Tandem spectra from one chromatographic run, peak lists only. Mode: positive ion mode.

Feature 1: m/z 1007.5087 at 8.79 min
strong (>30%): 1007.5062 103.0757
medium (5-30%): 147.1015 89.0602
weak (<5%): 299.0618 285.0089 225.0427 147.0472 133.0858 104.0790 95.0163 87.0445

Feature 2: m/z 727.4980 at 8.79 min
strong (>30%): 447.2562
medium (5-30%): 727.4957 448.2595 103.0757
weak (<5%): 147.1015

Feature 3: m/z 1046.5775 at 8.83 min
strong (>30%): 103.0757
medium (5-30%): 299.0616 147.1015 104.0790 89.0602
weak (<5%): 385.1166 300.0621 237.0793 225.0428 181.0709 167.0554 147.0472

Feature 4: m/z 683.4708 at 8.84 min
strong (>30%): 403.2301
medium (5-30%): 683.4699 404.2333 103.0757

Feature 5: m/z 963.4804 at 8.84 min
strong (>30%): 963.4801 103.0757
medium (5-30%): 147.1015
weak (<5%): 299.0622 285.0111 225.0431 147.0472 133.0860 104.0790 95.0164 91.0579 89.0602 87.0446

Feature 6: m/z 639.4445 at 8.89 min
strong (>30%): 359.2037
medium (5-30%): 639.4439 360.2070 103.0757

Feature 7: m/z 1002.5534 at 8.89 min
strong (>30%): 103.0757
medium (5-30%): 299.0614 147.1015 104.0790 89.0602
weak (<5%): 385.1169 300.0620 237.0790 225.0427 181.0711 167.0554 147.0472 133.0860 95.0164

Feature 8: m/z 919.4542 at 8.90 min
strong (>30%): 919.4542 103.0758
medium (5-30%): 147.1016 147.0471 89.0602
weak (<5%): 299.0619 285.0094 225.0421 133.0860 104.0792 95.0163 87.0446

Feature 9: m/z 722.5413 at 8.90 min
strong (>30%): 147.1015 103.0757
medium (5-30%): 309.2786 133.0860 104.0791 89.0602
weak (<5%): 147.0472 117.0912 87.0446

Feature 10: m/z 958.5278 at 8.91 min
strong (>30%): 103.0757
medium (5-30%): 299.0615 237.0791 147.1015
weak (<5%): 300.0619 225.0428 207.0866 181.0710 147.0472 104.0790 89.0602

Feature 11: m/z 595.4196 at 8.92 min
strong (>30%): 315.1775
medium (5-30%): 595.4180 316.1808
weak (<5%): 103.0757

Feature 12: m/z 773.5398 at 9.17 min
strong (>30%): 491.2824
medium (5-30%): 773.5375 492.2856 103.0757

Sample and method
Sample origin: Homo sapiens
Instrument: Q Exactive
Preparation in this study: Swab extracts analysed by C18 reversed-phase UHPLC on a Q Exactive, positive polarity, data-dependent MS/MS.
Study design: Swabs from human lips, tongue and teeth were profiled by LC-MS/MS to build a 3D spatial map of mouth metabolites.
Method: C18 RP-UHPLC, Q Exactive, positive mode
Material: mouth swab
Study: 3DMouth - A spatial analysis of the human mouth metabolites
